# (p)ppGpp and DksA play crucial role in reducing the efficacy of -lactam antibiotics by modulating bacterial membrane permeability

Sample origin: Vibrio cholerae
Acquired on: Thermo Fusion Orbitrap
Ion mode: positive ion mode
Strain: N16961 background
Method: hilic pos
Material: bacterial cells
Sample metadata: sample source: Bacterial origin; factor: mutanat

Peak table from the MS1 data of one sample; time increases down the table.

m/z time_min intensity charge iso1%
472.5765 5.46 1.4e4 - -
138.0550 5.46 1.4e4 - -
316.1867 5.46 1.3e4 - -
326.2075 5.46 1.3e4 - -
616.4471 5.46 7.7e3 - -
185.1648 5.49 7.4e4 - -
148.0969 5.49 3.3e4 - -
320.7167 5.49 3.2e4 - -
479.1873 5.49 2.5e4 - -
517.1433 5.49 2.0e4 - -
279.1340 5.49 1.8e4 - -
350.3266 5.49 1.8e4 - -
184.1445 5.49 1.7e4 - -
118.1227 5.49 1.2e4 - -
378.6753 5.49 9.8e3 - -
380.6727 5.49 9.7e3 - -
170.8544 5.49 9.6e3 - -
526.5408 5.49 9.3e3 - -
347.1927 5.49 8.5e3 - -
593.3659 5.49 8.4e3 - -
188.1646 5.49 7.6e3 - -
123.0918 5.49 7.6e3 - -
632.4212 5.49 5.9e3 - -
453.1675 5.52 5.8e4 1 32
175.0017 5.52 4.7e4 - -
434.3127 5.52 3.7e4 1 25
155.0816 5.52 3.7e4 - -
193.9980 5.52 3.6e4 - -
327.1413 5.52 3.1e4 - -
338.9815 5.52 3.0e4 - -
414.2154 5.52 2.7e4 - -
186.8283 5.52 2.6e4 - -
198.0874 5.52 2.2e4 - -
264.7554 5.52 2.2e4 - -
98.9755 5.52 2.0e4 - -
416.2149 5.52 1.9e4 - -
139.0503 5.52 1.4e4 - -
340.6855 5.52 1.2e4 - -
178.0241 5.52 1.1e4 - -
178.1227 5.52 7.4e3 - -
636.4157 5.52 7.4e3 - -
634.4185 5.52 7.2e3 - -
165.0659 5.52 6.5e3 - -
165.0546 5.55 8.3e4 1 9
136.0758 5.55 6.7e4 1 9
202.1438 5.55 2.6e4 - -
301.0256 5.55 2.4e4 - -
148.0394 5.55 2.1e4 - -
257.9929 5.55 2.0e4 - -
331.9256 5.55 1.6e4 - -
139.9148 5.55 1.3e4 - -
150.0550 5.55 1.2e4 - -
315.9516 5.55 1.1e4 - -
185.9952 5.55 1.0e4 - -
431.2500 5.55 1.0e4 - -
134.0601 5.55 9.6e3 - -
135.0680 5.55 9.5e3 - -
119.0162 5.55 9.1e3 - -
119.0492 5.55 8.9e3 - -
242.0190 5.55 8.5e3 - -
147.0441 5.55 8.3e3 - -
112.9785 5.55 8.0e3 - -
185.0214 5.55 6.5e3 - -
326.1824 5.55 5.6e3 - -
286.1762 5.58 2.8e4 - -
203.0218 5.58 2.3e4 - -
123.0442 5.58 1.7e4 - -
246.1449 5.58 1.5e4 - -
166.0517 5.58 1.4e4 - -
921.1738 5.58 1.2e4 3 218
266.1136 5.58 1.0e4 - -
232.0008 5.58 1.0e4 - -
364.1369 5.58 9.4e3 - -
244.1657 5.58 8.4e3 - -
384.1533 5.58 7.7e3 - -
276.2535 5.58 7.2e3 - -
200.9967 5.58 7.0e3 - -
144.1020 5.58 6.7e3 - -
257.2476 5.58 5.9e3 - -
346.1973 5.61 3.7e4 - -
153.1023 5.61 2.9e4 - -
514.1435 5.61 2.6e4 - -
417.2345 5.61 2.4e4 - -
428.1318 5.61 2.2e4 - -
130.0863 5.61 1.3e4 - -
220.1544 5.61 1.3e4 - -
127.0867 5.61 1.2e4 - -
622.6945 5.61 1.0e4 - -
694.6298 5.61 8.9e3 - -
694.4135 5.61 7.6e3 - -
171.1128 5.61 5.6e3 - -
396.9021 5.64 1.1e5 - -
70.0653 5.64 1.0e5 - -
569.0203 5.64 8.5e4 - -
606.9759 5.64 6.2e4 - -
380.9282 5.64 6.2e4 - -
175.1441 5.64 5.0e4 - -
398.8996 5.64 4.8e4 - -
470.8347 5.64 4.5e4 - -
173.0210 5.64 4.5e4 - -
